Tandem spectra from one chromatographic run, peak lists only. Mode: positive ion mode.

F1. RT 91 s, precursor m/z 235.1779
86.0951 17
227.0231 4
235.1811 100

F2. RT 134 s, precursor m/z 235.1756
86.0973 100
87.0982 14
143.1086 13
152.9343 13
216.7936 7
216.8809 10
219.0521 18

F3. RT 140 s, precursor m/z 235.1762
86.0948 33
87.0995 4
198.9545 3
207.0571 5
211.0197 7
217.1061 4
219.0426 3
235.1787 100

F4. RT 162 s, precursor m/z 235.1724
86.0966 100
176.0206 23
177.0645 29
192.9507 37

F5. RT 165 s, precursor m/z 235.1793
86.0992 11
174.0905 3
210.9286 3
212.9753 3
213.0657 2
214.0158 4
217.1279 3
235.1824 100

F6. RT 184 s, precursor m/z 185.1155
125.0298 17
153.9485 15
161.9655 8
163.1147 26
185.1130 100

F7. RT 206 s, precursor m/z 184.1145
97.9680 16
98.9613 14
117.9784 10
142.9588 17
159.9674 12
161.1027 29
163.1152 56
165.0773 20
179.1077 23
184.1131 100

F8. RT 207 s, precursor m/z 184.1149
101.9904 12
125.0333 11
143.0899 9
159.9701 20
161.0983 100
163.1130 13
166.0908 15
179.1187 12
184.1171 78

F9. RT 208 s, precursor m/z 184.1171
93.0676 8
94.0351 9
95.0158 23
97.9665 10
141.0860 8
159.9738 10
161.0984 57
162.0981 3
163.1065 10
179.1105 36
184.1150 100

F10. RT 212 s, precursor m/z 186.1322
79.0196 12
84.9614 14
93.0363 12
143.0885 14
145.1037 10
163.1147 100
163.9386 18
180.0148 10
181.1232 35
186.1296 56

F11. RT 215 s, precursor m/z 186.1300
85.0617 11
93.0408 13
98.9720 9
126.0594 9
127.0968 10
133.9783 14
145.1010 16
163.1170 92
163.9434 11
164.1172 49
169.0934 10
181.1267 64
181.9588 8
186.1306 100

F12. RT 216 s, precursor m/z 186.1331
94.0291 9
99.0609 10
127.0876 4
128.0912 9
143.0848 10
145.1069 29
163.1162 80
164.1146 19
174.9700 13
176.0249 7
181.1225 30
186.1302 100

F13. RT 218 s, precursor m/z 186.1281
75.0277 10
95.0167 9
121.0728 5
127.0965 8
162.0951 5
163.1168 100
169.0876 8
176.0628 7
179.9807 5
180.0156 8
181.1284 22
181.9525 9
182.1301 6

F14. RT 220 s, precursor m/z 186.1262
125.0772 17
140.9572 10
145.1024 7
163.1145 100
165.1118 17
181.1217 31
182.1313 17

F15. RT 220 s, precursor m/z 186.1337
83.0887 16
93.0405 8
97.9907 8
99.0600 6
145.1039 20
161.0982 9
163.1144 100
164.1207 9
167.1071 6
169.9721 6
181.1241 17
181.9498 11
182.1279 6
186.1313 72

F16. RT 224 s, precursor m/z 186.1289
95.0161 12
125.0381 7
127.0970 11
138.9933 6
145.1084 14
163.1142 100
164.1143 19
181.1245 63
181.9501 7
186.1319 80

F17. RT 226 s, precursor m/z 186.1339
75.0260 8
77.0030 8
121.0670 11
143.9921 6
145.0995 23
146.1089 9
163.1167 100
164.1174 12
165.1223 8
167.1163 15
177.0274 18
181.1291 33
186.1307 96

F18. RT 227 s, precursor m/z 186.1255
107.0536 18
122.0866 7
125.0282 8
127.0933 9
134.0082 8
146.1143 9
161.9663 5
163.0074 7
163.1145 100
164.1134 14
177.0172 7
181.1255 29
182.1269 5
183.1283 12

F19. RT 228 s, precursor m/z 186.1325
89.0436 13
109.0983 10
117.9800 6
122.0670 8
127.0934 14
144.9900 9
163.1143 100
164.1177 10
181.1293 33
186.1291 87

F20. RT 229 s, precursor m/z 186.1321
95.0151 9
95.0856 7
127.0951 6
145.1047 15
163.1145 100
165.1173 8
167.1384 4
177.0172 9
181.1259 49
181.9458 4
186.1300 70

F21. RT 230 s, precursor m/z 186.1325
91.0538 6
93.0384 10
123.0859 6
127.0949 12
135.0844 5
145.1037 16
163.0444 5
163.1156 100
165.1161 7
177.0230 6
180.0259 6
181.1249 62
186.1314 88

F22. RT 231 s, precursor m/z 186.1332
107.0555 10
121.0699 8
127.0926 16
145.1028 37
162.0965 6
163.1145 100
164.1192 18
181.1256 25
182.1243 6
186.1298 69

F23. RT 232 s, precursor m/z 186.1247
100.0697 4
127.0940 5
141.0932 5
146.1094 4
162.1082 5
163.1133 100
164.1205 8
181.1247 20

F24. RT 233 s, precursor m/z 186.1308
95.0160 10
99.0613 7
102.9700 5
127.0976 22
135.0059 8
145.1067 13
146.1029 7
159.0033 8
163.1162 100
164.1243 5
172.0643 10
181.1260 34
182.1276 6
186.1310 70

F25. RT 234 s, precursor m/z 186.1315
95.0163 11
97.0445 5
100.0691 5
123.0766 6
144.1360 5
157.1348 5
161.0974 6
163.1151 100
164.1172 21
170.0593 5
176.0202 6
181.1249 48
182.1243 25
186.1306 78

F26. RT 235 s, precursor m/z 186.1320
75.0263 4
99.0620 9
107.0503 4
108.9148 5
125.0276 5
127.0940 7
128.0949 5
145.1038 6
163.1147 100
164.1180 14
165.1181 5
181.1246 45
182.1258 4
186.1304 94

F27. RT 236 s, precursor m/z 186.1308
93.0409 6
136.0815 5
145.1055 13
163.1147 100
163.9424 5
164.1201 22
181.1280 21
186.1301 64

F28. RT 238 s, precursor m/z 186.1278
79.0236 6
93.0393 4
99.0611 5
107.0530 5
125.0585 7
127.0902 10
135.0889 4
163.1148 83
164.1157 31
181.1262 30
181.9581 6
182.1311 11
183.9616 5
186.1305 100

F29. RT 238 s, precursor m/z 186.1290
99.0630 4
100.0421 7
117.0244 4
125.0991 6
127.0921 11
145.1044 8
146.1134 7
162.0063 4
163.0040 5
163.1133 100
164.1103 13
181.1245 35
186.1303 77

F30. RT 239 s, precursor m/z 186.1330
127.0957 7
145.1050 13
163.1156 100
164.1152 10
181.1248 37
182.1268 6
186.1296 86

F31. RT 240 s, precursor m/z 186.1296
107.0508 5
121.0704 4
122.0732 4
127.0958 9
145.1115 11
163.0021 5
163.1152 87
164.1201 6
168.1155 6
181.1268 19
182.1287 4
186.1324 100

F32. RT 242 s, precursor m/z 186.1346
83.0874 6
93.0393 6
103.0612 7
120.9787 6
121.0665 5
145.1066 10
163.1151 100
164.1163 13
170.2084 6
181.1260 41
186.1315 98

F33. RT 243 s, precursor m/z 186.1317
79.0236 5
84.9618 4
95.0082 5
99.0640 5
127.0945 10
128.0972 5
145.1004 10
163.1158 100
164.1167 7
165.1124 4
181.1252 29
186.1323 74

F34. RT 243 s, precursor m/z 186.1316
121.0665 7
145.1013 14
163.1144 100
164.1178 8
181.0111 4
181.1244 27
182.1254 6
186.1311 79

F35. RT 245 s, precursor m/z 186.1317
127.0956 14
135.0821 8
145.1049 8
163.1148 100
164.1205 4
181.1261 35
182.1258 9
186.1290 61

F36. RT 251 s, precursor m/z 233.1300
86.0936 7
105.0717 10
117.0711 9
129.0698 8
162.9973 8
175.0013 6
176.9713 9
192.0904 10
203.0897 15
204.0606 7
204.0942 28
214.9840 8
216.0975 11
233.1312 100

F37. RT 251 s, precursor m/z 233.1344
117.0708 20
155.0824 11
191.0857 8
205.1039 9
210.9531 8
218.1074 7
233.1311 100

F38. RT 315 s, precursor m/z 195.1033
107.0517 17
123.0786 11
136.0773 16
149.0399 12
149.0604 12
160.9650 11
167.0697 100
179.0945 5
195.0993 78

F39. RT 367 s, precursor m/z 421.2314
117.9979 11
146.9743 2
209.8889 7
283.0611 7
321.1459 14
325.1196 5
337.1071 10
344.1385 3
382.9889 10
421.2273 100

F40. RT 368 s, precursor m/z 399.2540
101.0997 32
132.0975 24
152.0103 14
175.1405 20
179.0625 11
199.0785 56
283.2638 15
296.2993 28
299.1617 100
300.1647 42
301.1711 12
324.7791 17
379.8447 13
399.2507 82

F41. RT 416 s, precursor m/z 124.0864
123.0943 27
124.0347 31
124.0874 100

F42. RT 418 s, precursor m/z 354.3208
99.0678 7
117.0747 11
124.0866 11
143.0945 9
147.0820 9
211.1844 12
230.1351 9
240.1241 9
243.2137 7
313.2926 32
331.3006 73
332.3047 60
349.3067 21
354.3187 100

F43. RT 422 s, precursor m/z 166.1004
120.0801 16
124.0896 53
125.0735 12
133.0840 11
166.0987 100

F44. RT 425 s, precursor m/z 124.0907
124.0194 9
124.0368 34
124.0862 100

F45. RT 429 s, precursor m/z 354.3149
87.0241 6
97.0633 8
97.1009 8
99.0645 8
105.0362 7
113.0778 16
131.0897 15
313.2911 17
329.2867 6
331.3029 99
332.3040 23
349.3149 9
350.3297 10
354.3189 100

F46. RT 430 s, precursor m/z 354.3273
97.0978 13
99.0631 10
111.1192 14
117.0743 20
147.0869 12
239.1157 9
285.2680 9
313.1354 9
313.2986 17
331.3038 100
332.3045 29
338.3444 11
339.1216 9
349.3157 16

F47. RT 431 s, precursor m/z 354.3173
77.0062 5
97.0106 5
145.1059 5
148.0885 6
209.1940 5
261.2218 7
295.2798 5
313.2966 12
314.0606 5
331.3036 100
331.9109 7
332.3038 19
349.3268 5
354.3225 82

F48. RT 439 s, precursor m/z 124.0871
123.0902 9
124.0371 15
124.0873 100

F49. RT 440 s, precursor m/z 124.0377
123.0527 5
123.0906 3
124.0377 31
124.0859 100

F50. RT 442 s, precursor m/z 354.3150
95.0150 8
101.0371 4
131.0880 10
147.0862 7
155.1277 4
163.1150 5
193.1572 6
295.2831 5
296.2930 6
313.2911 18
331.3039 100
332.3017 17
349.3052 19
354.3182 94

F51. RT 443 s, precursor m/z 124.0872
123.0932 5
123.9653 5
124.0379 25
124.0870 100

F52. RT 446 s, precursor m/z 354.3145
95.0153 9
97.1029 5
99.0665 6
117.0713 10
121.0674 5
131.0877 9
147.0765 7
159.1246 7
183.2052 5
313.2914 23
314.2912 6
331.3029 100
332.3073 44
349.3087 10

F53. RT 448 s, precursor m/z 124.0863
123.1002 7
124.0115 2
124.0337 17
124.0880 100

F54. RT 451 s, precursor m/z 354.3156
97.0475 5
295.2713 6
303.1942 4
313.2887 25
314.2930 11
331.3015 100
332.3094 17
349.3177 15
354.3187 82

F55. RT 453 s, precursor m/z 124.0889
123.1028 3
124.0379 14
124.0868 100
124.2816 1

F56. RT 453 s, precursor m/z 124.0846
82.9412 2
94.0333 3
124.0865 100

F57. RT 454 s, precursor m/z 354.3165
109.1045 4
117.0723 7
131.0874 6
135.0880 4
143.0883 4
275.2393 5
313.2949 11
314.2935 5
331.3023 100
332.3001 30
354.3162 83

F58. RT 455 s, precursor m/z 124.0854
123.0956 7
124.0362 37
124.0875 100

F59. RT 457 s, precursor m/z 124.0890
123.0933 10
124.0338 14
124.0872 100

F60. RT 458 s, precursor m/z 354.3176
95.0145 6
131.0895 14
147.0842 4
149.0676 4
313.2908 14
331.3045 98
332.3059 23
354.3184 100

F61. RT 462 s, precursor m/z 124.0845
123.0881 9
123.9622 4
124.0364 17
124.0877 100

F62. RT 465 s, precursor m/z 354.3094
77.0031 5
95.0166 6
99.0591 8
117.0730 7
131.0879 8
313.2948 19
331.3028 100
332.3076 24
333.3044 5
349.3061 9
350.3134 4

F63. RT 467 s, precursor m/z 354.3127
117.0733 6
131.0883 7
313.2934 19
315.2980 6
331.3033 100
332.3046 13
333.3095 7
349.3085 5
354.3173 78

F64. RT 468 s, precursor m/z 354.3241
95.0184 6
117.0738 4
131.0886 14
313.2946 10
314.2906 9
331.3010 100
332.3087 32
349.3162 9
354.3193 90

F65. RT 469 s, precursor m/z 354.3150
113.0739 5
131.0879 16
147.0849 7
313.2915 13
314.2966 6
331.3029 100
332.3036 15
335.2698 4
354.3184 69

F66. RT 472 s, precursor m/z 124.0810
106.0659 100

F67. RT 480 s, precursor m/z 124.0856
123.0912 7
123.1189 3
124.0362 15
124.0868 100

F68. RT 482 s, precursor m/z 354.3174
95.0162 7
99.0628 21
127.1034 7
131.0908 10
209.0779 6
210.0465 5
211.0526 8
229.2040 5
313.2910 30
331.3037 86
332.3118 19
349.3044 9
352.3164 5
354.3201 100

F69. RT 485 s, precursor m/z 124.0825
123.0906 3
124.0363 13
124.0874 100

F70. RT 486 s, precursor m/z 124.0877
124.0379 18
124.0882 100

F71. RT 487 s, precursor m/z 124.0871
123.0903 6
123.5122 1
124.0384 14
124.0875 100

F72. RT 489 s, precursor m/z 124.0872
121.1528 3
124.0870 100

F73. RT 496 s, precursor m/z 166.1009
124.0878 26
125.0851 5
166.0976 100

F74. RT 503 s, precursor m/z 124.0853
123.0797 3
123.0950 2
123.9636 1
124.0363 12
124.0875 100
124.1414 1

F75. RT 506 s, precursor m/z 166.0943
124.0859 14
148.0853 4
148.1100 6
166.0976 100

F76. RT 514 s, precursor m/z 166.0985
107.0581 3
124.0855 39
151.0074 3
166.0971 100

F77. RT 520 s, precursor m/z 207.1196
107.0601 9
124.0875 6
148.0878 5
165.1142 32
166.0971 14
207.1221 100

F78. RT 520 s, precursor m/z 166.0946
124.0894 13
125.0677 5
126.1046 2
148.0850 2
166.0976 100

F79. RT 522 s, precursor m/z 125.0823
115.9633 100

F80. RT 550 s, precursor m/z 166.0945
82.0258 15
123.0919 19
124.0891 100
124.1169 16
125.0698 16
125.1637 8
151.0047 15
163.1246 21

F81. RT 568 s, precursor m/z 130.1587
84.0794 12
130.1593 100

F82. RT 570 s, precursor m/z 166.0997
107.0571 5
124.0838 20
125.0724 8
148.0904 3
166.0971 100

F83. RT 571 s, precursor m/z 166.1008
124.0892 19
148.0918 3
151.0165 3
166.0978 100

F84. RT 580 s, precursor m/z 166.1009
124.0851 12
125.0932 6
148.0886 3
166.1003 100

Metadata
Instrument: maXis
Run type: blank
Title: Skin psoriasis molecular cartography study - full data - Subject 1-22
